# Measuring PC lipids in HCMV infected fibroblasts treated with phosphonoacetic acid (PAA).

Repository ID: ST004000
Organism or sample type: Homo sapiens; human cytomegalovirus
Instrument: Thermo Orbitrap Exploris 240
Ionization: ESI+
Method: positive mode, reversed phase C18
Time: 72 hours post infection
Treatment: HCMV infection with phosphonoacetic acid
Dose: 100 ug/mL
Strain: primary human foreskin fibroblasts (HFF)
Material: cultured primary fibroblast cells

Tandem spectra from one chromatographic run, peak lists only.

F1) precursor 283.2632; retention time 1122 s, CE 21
strong (>30%): 283.2632
medium (5-30%): 57.0477 64.9773 89.0599 162.9377 167.8613 180.1931 187.1703 280.7743

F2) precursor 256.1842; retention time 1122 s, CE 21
strong (>30%): 256.1840
weak (<5%): 125.1073 157.0794 194.0092

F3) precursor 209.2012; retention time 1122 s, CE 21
strong (>30%): 209.2010
weak (<5%): 149.0232 167.0338

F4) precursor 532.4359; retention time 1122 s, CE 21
strong (>30%): 108.0731 142.1224 300.3751 327.9356 421.4496
medium (5-30%): 104.9491 115.8869 218.9345

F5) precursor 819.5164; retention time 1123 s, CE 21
strong (>30%): 87.4102 102.8250 112.9553 137.7132 141.7075 156.1748

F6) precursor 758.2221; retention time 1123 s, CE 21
strong (>30%): 758.2212
medium (5-30%): 149.0451 221.0843 281.0513 299.0616 341.0179 355.0704 359.0278 415.0356 429.0891 503.1071
weak (<5%): 85.9653 135.1093 167.0555 191.7718 213.1550 225.0421 239.0948 344.9781 448.0041 561.0706 607.8318

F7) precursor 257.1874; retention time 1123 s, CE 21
strong (>30%): 257.1875
weak (<5%): 147.1499 195.0126 196.0051

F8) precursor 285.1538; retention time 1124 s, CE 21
strong (>30%): 116.9663 159.0133 201.0602 241.0917 243.1069 285.1544
medium (5-30%): 77.0957 123.8656 175.9747 199.0445

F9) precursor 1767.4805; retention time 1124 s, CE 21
strong (>30%): 168.6062 206.9077 212.6031 241.1095 358.0064 456.3438 631.1429 1672.7455

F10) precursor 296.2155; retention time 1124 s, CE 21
strong (>30%): 207.1856 296.2155
medium (5-30%): 125.1073
weak (<5%): 90.9767 208.1892

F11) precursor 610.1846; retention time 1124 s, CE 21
strong (>30%): 355.0698 610.1835
medium (5-30%): 74.0965 187.0000 239.0943 240.0385 281.0518 299.0620 299.3068 373.7194 422.0088 537.5360

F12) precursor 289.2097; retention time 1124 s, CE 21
strong (>30%): 88.1120
medium (5-30%): 54.9008 82.8708 92.9019 186.1589 242.0463

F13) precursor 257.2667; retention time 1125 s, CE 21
strong (>30%): 257.2668
weak (<5%): 92.9231 95.9622 195.0020 195.0132 196.0053 203.0851

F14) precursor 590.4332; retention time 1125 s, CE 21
strong (>30%): 102.1277 590.4294
medium (5-30%): 85.9797 206.1641 208.8170 311.9692 382.2344 459.7394

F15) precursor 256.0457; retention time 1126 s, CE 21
strong (>30%): 194.0093 256.0462
medium (5-30%): 125.1075

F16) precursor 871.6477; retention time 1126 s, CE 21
strong (>30%): 209.2011
medium (5-30%): 120.9053 128.0544 130.0422 132.0712 174.9344 210.1819 279.7381 352.2849 590.0251 794.8267 829.3540 845.4645 869.4745

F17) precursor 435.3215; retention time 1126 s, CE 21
strong (>30%): 435.3237
medium (5-30%): 226.2252 240.9699 416.3156

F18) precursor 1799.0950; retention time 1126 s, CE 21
strong (>30%): 158.7052 258.2866 391.5807 516.3226 581.8901 790.3205 953.8858 999.2154 1784.9087

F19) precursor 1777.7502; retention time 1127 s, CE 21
strong (>30%): 151.8410 209.3321 235.2578 259.9518 331.0934 418.3333 423.3498 531.3505 818.5197 1250.3936 1559.5580

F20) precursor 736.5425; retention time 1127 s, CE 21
strong (>30%): 736.5425
medium (5-30%): 495.2669 551.3278 607.3907 663.4529
weak (<5%): 187.0611 379.3693 404.0009 504.3958 621.4213 701.7205

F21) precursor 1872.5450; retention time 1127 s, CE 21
strong (>30%): 270.0662 347.0920 1023.1123 1338.7469 1382.0343

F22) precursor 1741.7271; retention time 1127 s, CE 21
strong (>30%): 182.4366 202.5259 239.1335 271.7202 898.2817 1208.6288

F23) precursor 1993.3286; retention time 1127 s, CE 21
strong (>30%): 400.7785 526.6949 849.2913 1010.9573

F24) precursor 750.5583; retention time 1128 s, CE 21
strong (>30%): 88.1121 750.5583
weak (<5%): 663.4544

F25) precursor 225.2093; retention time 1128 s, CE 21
strong (>30%): 100.1121 102.1276
medium (5-30%): 88.1121 143.1177

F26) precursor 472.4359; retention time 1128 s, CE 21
strong (>30%): 98.0855 102.1278 156.0435 287.2628
medium (5-30%): 118.8403

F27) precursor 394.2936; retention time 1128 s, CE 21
strong (>30%): 57.0700 97.0488 99.8914 149.0234 150.0269 169.0384 183.0504 209.1173 364.8564

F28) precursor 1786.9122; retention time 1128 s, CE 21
strong (>30%): 212.1584 239.4253 252.8014 624.3770 731.0545 1105.4800

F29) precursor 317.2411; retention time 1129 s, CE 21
strong (>30%): 102.1277 203.0850
medium (5-30%): 149.1084 232.7915

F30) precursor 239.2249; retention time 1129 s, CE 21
strong (>30%): 102.1277
medium (5-30%): 120.0108 142.9541 144.0087 211.1570

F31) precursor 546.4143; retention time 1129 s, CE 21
strong (>30%): 156.1383 164.9234 365.1254 520.3757
medium (5-30%): 122.9945

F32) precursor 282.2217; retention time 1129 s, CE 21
strong (>30%): 282.2217
weak (<5%): 58.9557 103.9585 114.8706 129.0940 141.0565 263.1495

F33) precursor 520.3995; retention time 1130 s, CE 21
strong (>30%): 55.3444 61.9038 71.9910 92.4034 111.3778 199.4124

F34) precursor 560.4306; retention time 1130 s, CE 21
strong (>30%): 64.9775 88.1123 93.9250 106.0905 136.9115 137.0591 159.9987 170.1540
medium (5-30%): 96.1115

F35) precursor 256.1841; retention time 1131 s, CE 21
strong (>30%): 256.1840
weak (<5%): 125.1073 157.0793 194.0093

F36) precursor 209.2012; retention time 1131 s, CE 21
strong (>30%): 209.2011
weak (<5%): 149.0233 167.0341

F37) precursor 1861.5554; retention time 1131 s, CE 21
strong (>30%): 171.1630 175.2740 176.8446 441.1078 1310.0803

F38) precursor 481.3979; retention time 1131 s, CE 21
strong (>30%): 363.7897 422.8402
medium (5-30%): 202.8984 220.2252 243.8680 302.0316 318.7930 381.8005

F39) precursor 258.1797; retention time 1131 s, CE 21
strong (>30%): 258.1788
medium (5-30%): 196.0053
weak (<5%): 140.0233 190.1104

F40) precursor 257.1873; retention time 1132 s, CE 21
strong (>30%): 257.1875
weak (<5%): 129.9206 130.9822 195.0128 199.0264 226.0193

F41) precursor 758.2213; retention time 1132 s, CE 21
strong (>30%): 281.0522 299.0620 300.0623 355.0684 359.0289 415.0360 416.0363 504.1075 693.3197
medium (5-30%): 149.0447 184.0728 282.0506 482.9036 529.7543

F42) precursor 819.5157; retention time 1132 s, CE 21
strong (>30%): 88.0749 107.8674 156.1749 233.7865 256.7179 384.7797

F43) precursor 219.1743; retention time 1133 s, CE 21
strong (>30%): 219.1743
weak (<5%): 62.0203 209.1663

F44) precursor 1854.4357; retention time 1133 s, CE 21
strong (>30%): 170.1283 224.2330 227.2559 231.4204 363.5270 455.0306 459.6352 479.7037 486.9660 525.5349 783.2801 1205.4119 1433.3015

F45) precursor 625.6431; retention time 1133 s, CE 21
strong (>30%): 88.1120 513.2558 625.6408
medium (5-30%): 78.9427 95.8863 131.1282 174.1441 175.8168 269.7619 397.6629

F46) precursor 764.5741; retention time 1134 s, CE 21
strong (>30%): 102.1276 764.5740
weak (<5%): 607.3906 663.4545

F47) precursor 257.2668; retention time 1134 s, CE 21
strong (>30%): 257.2669
weak (<5%): 84.9838 195.0127 196.0057 231.0969

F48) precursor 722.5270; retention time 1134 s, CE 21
strong (>30%): 722.5273
medium (5-30%): 495.2644 551.3281 607.3906 663.4548
weak (<5%): 189.9764 304.2224 327.8015 431.9338

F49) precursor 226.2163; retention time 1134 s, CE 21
strong (>30%): 226.2166
medium (5-30%): 86.0965 126.1277 166.1590
weak (<5%): 55.9499 72.0810 100.1120 101.1152 102.1279 103.1311 154.1590 172.1415 184.1692

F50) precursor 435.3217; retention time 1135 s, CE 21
strong (>30%): 435.3248
medium (5-30%): 52.1814 67.5699 98.7939 118.0320 223.6252 249.5434

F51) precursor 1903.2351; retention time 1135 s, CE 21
strong (>30%): 167.2711 170.8804 203.2842 212.2358 215.9526 241.8525 244.0278 296.0164 566.6481 608.1260 772.6300 1004.7914
